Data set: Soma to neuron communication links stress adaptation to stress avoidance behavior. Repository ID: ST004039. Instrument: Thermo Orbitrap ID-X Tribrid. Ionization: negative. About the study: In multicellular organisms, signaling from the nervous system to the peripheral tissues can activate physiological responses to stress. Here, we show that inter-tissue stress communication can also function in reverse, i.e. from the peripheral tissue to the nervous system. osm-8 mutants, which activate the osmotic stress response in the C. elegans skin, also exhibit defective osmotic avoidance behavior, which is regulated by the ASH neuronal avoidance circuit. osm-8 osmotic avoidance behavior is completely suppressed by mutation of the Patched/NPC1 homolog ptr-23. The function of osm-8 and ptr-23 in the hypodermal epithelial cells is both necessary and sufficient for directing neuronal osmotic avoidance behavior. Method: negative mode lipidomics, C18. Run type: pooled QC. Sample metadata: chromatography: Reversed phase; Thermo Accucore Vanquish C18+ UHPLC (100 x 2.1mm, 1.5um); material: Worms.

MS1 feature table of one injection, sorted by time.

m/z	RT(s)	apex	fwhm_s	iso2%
267.1601	554	5.2e4	128	-
577.3230	554	5.0e4	8	-
489.3068	554	4.7e4	17	-
469.3167	554	4.6e4	47	-
309.2798	554	4.5e4	17	-
415.1605	554	4.3e4	17	-
965.5356	555	2.1e5	8	-
411.3840	555	1.8e5	18	-
768.5176	555	1.5e5	9	-
289.0929	555	9.1e4	20	-
752.5223	555	8.4e4	26	-
455.3011	555	4.9e4	230	-
411.2022	557	5.5e4	70	-
388.2054	557	5.4e4	123	-
393.2127	557	5.0e4	93	-
435.1869	557	4.3e4	11	-
735.4964	558	2.3e5	11	-
686.4760	558	2.2e5	8	-
771.5171	558	1.6e5	9	-
632.5103	558	1.1e5	6	-
407.3139	558	8.4e4	6	-
796.5123	558	5.5e4	9	-
615.5203	560	1.1e5	8	-
645.4970	560	1.0e5	6	-
637.2540	560	9.9e4	8	-
972.5927	560	8.1e4	6	-
714.5069	560	5.5e4	9	-
402.2211	560	5.3e4	43	-
742.5381	560	5.1e4	6	-
822.5281	562	6.4e4	12	-
376.1691	562	5.6e4	164	-
439.3790	562	5.3e4	52	-
559.3486	562	5.2e4	88	-
367.1759	562	5.0e4	82	-
258.1426	562	4.3e4	50	-
853.5786	563	2.3e5	27	-
297.2070	563	8.9e4	271	-
762.5071	565	3.6e5	9	-
555.3837	565	2.1e5	9	-
643.5150	565	2.0e5	8	-
920.5617	565	8.1e4	6	-
457.3169	565	5.7e4	218	-
497.3479	565	5.3e4	17	-
281.1757	565	4.7e4	23	-
693.4731	566	3.7e5	11	13
477.2339	566	1.9e5	661	-
841.5683	566	1.2e5	8	-
396.3480	566	1.1e5	8	-
834.5281	566	1.0e5	9	-
742.5024	566	9.1e4	11	-
721.4810	566	7.5e4	6	-
485.3116	566	4.9e4	34	-
467.3375	566	4.6e4	20	-
485.4572	568	3.3e5	8	-
455.3738	568	5.7e4	34	-
573.2914	568	5.2e4	84	-
724.4916	569	3.7e5	9	-
697.4810	569	1.3e5	9	-
745.5024	569	9.3e4	9	-
575.3436	569	6.5e4	301	-
399.3111	569	4.9e4	18	-
477.3066	569	4.6e4	79	-
369.2280	571	6.1e4	262	-
850.5592	572	2.4e5	12	-
864.6298	572	1.5e5	11	-
810.5280	572	1.1e5	9	-
659.4659	572	9.9e4	9	-
599.4457	572	6.5e4	6	-
459.2960	572	6.4e4	364	-
791.4863	574	1.3e5	8	-
442.3899	574	1.2e5	8	-
566.4788	574	1.1e5	6	-
383.2435	574	7.4e4	419	-
429.3217	574	4.4e4	18	-
648.4605	575	2.6e5	8	-
946.5774	575	2.4e5	23	-
366.3375	575	2.2e5	6	-
297.1706	575	8.3e4	47	-
734.4974	575	7.1e4	11	-
740.5235	575	6.5e4	9	-
784.5134	575	5.7e4	8	-
476.2579	575	5.5e4	88	-
409.3320	575	5.2e4	108	-
772.5125	577	2.5e5	9	31
461.2390	577	2.0e5	481	-
381.3734	577	6.8e4	44	-
543.2809	577	5.4e4	30	-
474.2423	578	4.5e4	29	-
761.5805	580	2.2e5	9	-
792.5176	581	3.5e5	8	-
643.5150	581	1.3e5	8	-
760.5123	581	1.1e5	9	-
685.4803	581	7.6e4	9	-
822.5492	581	6.3e4	6	-
543.3171	581	4.3e4	26	-
764.5437	583	3.9e5	8	-
795.5170	583	1.0e5	8	-
409.2955	583	5.3e4	82	-
301.0927	583	4.5e4	17	-
884.5621	584	9.6e4	11	-
935.5811	584	6.2e4	9	-
357.2643	584	5.1e4	69	-
257.2396	586	5.5e4	26	-
376.2055	586	4.6e4	15	-
752.5227	587	1.8e5	11	-
735.4963	587	9.9e4	14	-
878.5905	589	1.5e5	12	-
280.2362	589	5.5e4	204	-
371.1343	589	4.7e4	27	-
922.5777	590	1.5e5	18	-
764.5226	590	1.5e5	9	-
755.4858	590	7.2e4	8	-
334.1587	590	4.6e4	30	-
772.5125	592	2.2e5	9	-
365.2672	592	6.2e4	79	-
314.0099	592	5.8e4	59	-
742.5373	592	5.7e4	9	-
587.3070	592	4.6e4	34	-
589.2862	592	4.4e4	21	-
972.5932	594	1.6e5	12	-
403.1606	594	4.7e4	34	-
267.1601	594	4.5e4	9	-
261.1706	594	4.4e4	31	-
828.5751	595	3.8e5	8	15
739.4787	595	1.4e5	8	-
700.3235	595	1.2e5	15	-
872.5404	595	6.1e4	8	-
349.1863	595	5.0e4	15	-
644.5183	595	4.7e4	6	-
897.5473	597	9.6e4	8	-
790.5597	598	3.0e5	9	-
401.2178	598	1.7e5	467	-
788.5226	598	1.2e5	9	-
435.2596	598	6.7e4	167	-
404.2003	598	5.3e4	29	-
509.2600	598	4.9e4	11	-
686.4757	600	2.0e5	9	-
340.2935	600	6.5e4	230	-
301.0928	600	5.2e4	29	-
810.5284	601	1.4e5	8	-
884.5624	601	1.3e5	9	-
267.1238	601	1.1e5	274	-
723.4964	601	7.8e4	18	-
751.5103	601	6.4e4	8	-
473.2024	601	5.4e4	56	-
818.4944	603	2.1e5	8	-
766.5375	603	2.1e5	9	-
730.5022	603	9.9e4	8	-
761.5804	603	9.8e4	9	-
1480.0387	603	9.8e4	6	-
274.1012	603	5.6e4	259	-
559.2758	603	5.5e4	139	-
563.3072	603	4.9e4	47	-
733.5020	604	1.8e5	8	-
441.3218	604	6.8e4	560	-
289.9926	604	5.6e4	75	-
321.1918	604	4.9e4	58	-
401.2905	604	4.3e4	34	-
728.5227	606	2.7e5	9	-
756.5175	606	2.4e5	9	-
778.5376	606	2.0e5	12	-
311.2590	606	8.3e4	213	-
513.3067	606	6.2e4	100	-
513.3794	606	5.4e4	12	-
647.3280	606	5.3e4	11	-
474.2423	606	5.2e4	11	-
319.1761	607	1.3e5	446	-
661.3439	607	1.1e5	9	-
371.2436	607	9.8e4	192	-
501.2339	607	8.1e4	20	-
295.2277	607	7.3e4	282	-
491.2859	607	6.8e4	134	-
411.2021	607	6.3e4	247	-
300.1533	607	6.2e4	312	-
425.2905	607	6.0e4	140	-
389.2905	607	5.9e4	228	-
585.2896	607	5.9e4	8	-
631.3335	607	5.9e4	24	-
323.1499	607	5.8e4	230	-
557.2965	607	5.6e4	55	-
543.2811	607	5.2e4	12	-
295.1550	607	4.9e4	82	-
446.2474	607	4.7e4	70	-
427.3425	607	4.7e4	100	-
432.9533	607	4.5e4	11	-
471.3326	607	4.4e4	15	-
309.1342	607	4.3e4	32	-
759.5173	609	3.8e5	9	-
648.3241	609	3.5e5	9	-
711.4964	609	2.6e5	9	-
731.3862	609	1.4e5	9	-
667.3319	609	1.3e5	11	-
371.2799	609	1.1e5	90	-
699.3211	609	8.7e4	11	-
427.3062	609	8.6e4	99	-
346.1585	609	6.4e4	126	-
499.2910	609	6.4e4	257	-
474.2858	609	5.6e4	17	-
485.3116	609	5.5e4	186	-
302.1690	609	4.8e4	47	-
692.3229	610	2.7e5	8	-
844.5100	610	2.1e5	12	-
585.2981	610	1.7e5	9	-
589.3227	610	1.5e5	12	-
585.3533	610	1.2e5	8	-
621.3051	610	1.2e5	8	-
762.4616	610	9.5e4	8	-
793.6067	610	9.2e4	6	-
1348.8423	610	8.1e4	6	-
561.3279	610	6.2e4	340	-
381.3007	610	5.5e4	102	-
281.1757	610	5.3e4	40	-
411.2384	610	4.3e4	37	-
745.4020	612	7.5e4	9	-
455.2648	612	6.3e4	228	-
798.5281	612	5.8e4	14	-
483.3323	612	5.4e4	119	-
770.5327	612	5.3e4	15	-
675.4797	612	5.2e4	12	-
469.2440	612	5.1e4	120	-
254.2205	612	4.9e4	100	-
779.4857	613	9.4e4	8	-
353.3057	613	5.0e4	94	-
376.2055	613	5.0e4	21	-
934.5779	615	1.6e5	12	-
724.5142	615	1.5e5	6	-
343.2486	615	9.4e4	196	-
838.5587	615	8.4e4	8	-
722.4637	615	7.7e4	11	-
362.1899	615	4.6e4	49	-
705.4730	616	1.3e5	11	-
781.5029	616	7.5e4	9	-
861.5486	618	2.1e5	9	-
459.2597	618	1.5e5	432	-
343.2123	618	1.4e5	621	-
487.2909	618	7.3e4	108	-
740.5138	618	6.6e4	18	-
816.5539	618	5.8e4	8	-
836.5429	618	5.4e4	8	-
415.3062	618	5.1e4	87	-
499.3636	618	4.9e4	18	-
457.3168	618	4.5e4	21	-
897.5483	619	1.5e5	8	-
393.2125	619	5.4e4	38	-
573.3278	619	4.7e4	55	-
490.2735	619	4.7e4	9	-
662.4762	621	3.6e5	8	-
345.1916	621	1.4e5	458	-
253.1807	621	5.4e4	23	-
309.2798	621	4.9e4	102	-
267.1601	621	4.5e4	21	-
712.4916	622	3.3e5	12	-
685.4804	622	8.5e4	9	-
748.5123	622	7.5e4	6	-
555.3856	622	6.5e4	17	-
724.4913	624	1.8e5	11	-
313.0783	626	3.9e5	9	-
297.0470	626	1.4e5	8	-
791.5909	626	8.6e4	8	-
391.2334	626	6.2e4	330	-
948.5933	627	3.0e5	11	15
849.6197	627	1.6e5	8	-
403.2334	627	1.4e5	432	-
314.0773	627	6.9e4	8	-
305.1240	627	5.0e4	61	-
281.1030	627	4.4e4	49	-
787.6296	629	2.6e5	8	-
760.5125	629	2.2e5	9	-
728.5228	629	1.0e5	8	-
869.5636	629	8.1e4	11	-
764.5435	629	7.3e4	8	-
491.2131	629	4.3e4	46	-
808.5126	630	8.2e4	49	-
700.3235	632	2.6e5	15	-
766.5380	632	2.0e5	11	-
598.3052	632	1.7e5	11	37
453.3946	632	6.9e4	43	-
471.2960	632	5.1e4	84	-
321.1917	632	4.3e4	55	-
910.5777	633	2.0e5	15	-
421.3297	633	1.3e5	8	-
735.4964	633	1.0e5	9	-
499.3273	633	4.7e4	82	-
776.5229	635	2.0e5	9	-
499.4729	635	1.5e5	9	-
476.2580	635	4.4e4	62	-
309.1342	635	4.4e4	17	-
403.1606	636	6.6e4	59	-
471.3322	636	4.7e4	40	-
573.4734	636	4.6e4	6	-
688.4914	638	1.4e5	9	-
814.5592	638	1.3e5	12	-
297.0978	638	5.0e4	14	-
339.2173	638	4.8e4	73	-
778.5385	639	2.5e5	11	-
885.5484	639	2.0e5	11	-
795.6462	639	1.3e5	11	-
349.1864	639	4.7e4	41	-
478.2372	639	4.7e4	155	-
410.3636	641	3.4e5	8	-
515.2859	641	8.0e4	321	-
878.6525	641	6.9e4	8	-
416.2368	641	5.7e4	123	-
437.2389	641	4.8e4	17	-
497.3844	641	4.5e4	35	-
754.5380	642	1.4e5	12	-
743.4862	642	7.6e4	8	-
782.5330	642	7.6e4	11	-
872.5621	642	6.6e4	15	-
744.5179	644	2.1e5	12	-
671.5464	644	1.9e5	8	-
737.5122	644	1.5e5	9	-
355.1759	644	1.1e5	673	-
794.4947	644	1.1e5	6	-
798.5280	644	9.9e4	9	-
258.1062	644	5.7e4	298	-
517.2287	644	5.0e4	32	-
577.2864	644	4.7e4	18	-
707.4888	645	1.1e5	9	-
662.4760	645	9.6e4	8	-
329.1968	645	9.0e4	336	-
785.5329	645	6.2e4	9	-
507.2443	645	4.4e4	56	-
747.5173	647	2.0e5	11	41
820.5105	647	1.0e5	6	-
467.3739	647	6.0e4	195	-
545.3328	647	5.8e4	122	-
267.1600	647	4.4e4	73	-
770.5332	648	3.2e5	9	-
898.5775	648	1.4e5	9	-
591.3384	648	4.3e4	9	-
792.5533	650	3.1e5	9	-
664.3966	650	6.5e4	6	-
257.2396	650	5.3e4	73	-
836.5425	650	5.1e4	6	-
600.5204	651	6.4e4	6	-
474.2862	651	4.3e4	35	-
357.2643	653	5.4e4	137	-
832.5100	654	3.1e5	11	12
784.5491	654	6.0e4	14	-
840.5749	656	3.8e5	9	16
861.5483	656	8.5e4	6	-
301.0927	656	5.2e4	55	-
682.2824	657	1.5e5	9	-
685.2567	657	9.0e4	6	-
948.5935	659	1.1e5	8	-
425.3997	659	8.6e4	11	-
824.5436	659	6.8e4	8	-
791.5631	660	5.5e4	8	-
700.3236	662	3.5e5	14	-
651.2514	662	8.1e4	12	-
864.5749	664	1.5e5	11	-
778.5384	664	1.0e5	8	-
716.5227	664	8.8e4	9	-
804.5536	664	8.4e4	9	-
878.5451	664	4.6e4	6	-
439.3788	664	4.5e4	44	-
699.4961	665	2.9e5	9	-
960.5931	665	2.8e5	14	20
416.0216	665	7.3e4	76	-
253.1807	665	4.7e4	27	-
389.2541	665	4.4e4	17	-
881.5658	667	5.4e4	11	-
376.2055	667	4.4e4	33	-
420.2317	668	5.1e4	140	-
664.3964	670	2.9e5	9	-
662.4761	670	2.5e5	8	-
657.4731	670	1.6e5	8	-
812.5437	670	1.4e5	9	-
289.9925	670	4.8e4	96	-
371.1343	670	4.5e4	62	-
367.1758	670	4.4e4	11	-
481.4259	671	5.8e4	6	-
720.4966	671	5.4e4	6	-
936.5934	673	1.5e5	9	-
429.2491	673	1.1e5	475	-
314.0098	673	5.7e4	190	-
300.1532	673	4.7e4	27	-
416.2368	673	4.6e4	31	-
559.2758	673	4.5e4	46	-
281.1757	673	4.3e4	44	-
742.5385	674	1.4e5	14	-
836.5435	674	9.4e4	8	-
898.5778	674	9.0e4	6	-
808.5118	674	6.2e4	11	-
415.3061	674	4.8e4	56	-
778.5594	676	3.3e5	9	-
746.5125	676	2.4e5	9	-
832.5101	676	1.0e5	8	-
740.5231	676	6.0e4	6	-
405.2490	676	4.8e4	44	-
563.2708	676	4.6e4	26	-
461.3116	676	4.6e4	33	-
605.3178	676	4.4e4	21	-
460.2630	676	4.4e4	38	-
775.5962	677	1.5e5	9	-
683.4888	677	1.0e5	11	-
290.1325	677	4.6e4	44	-
409.4047	677	4.5e4	17	-
770.4950	677	4.3e4	6	-
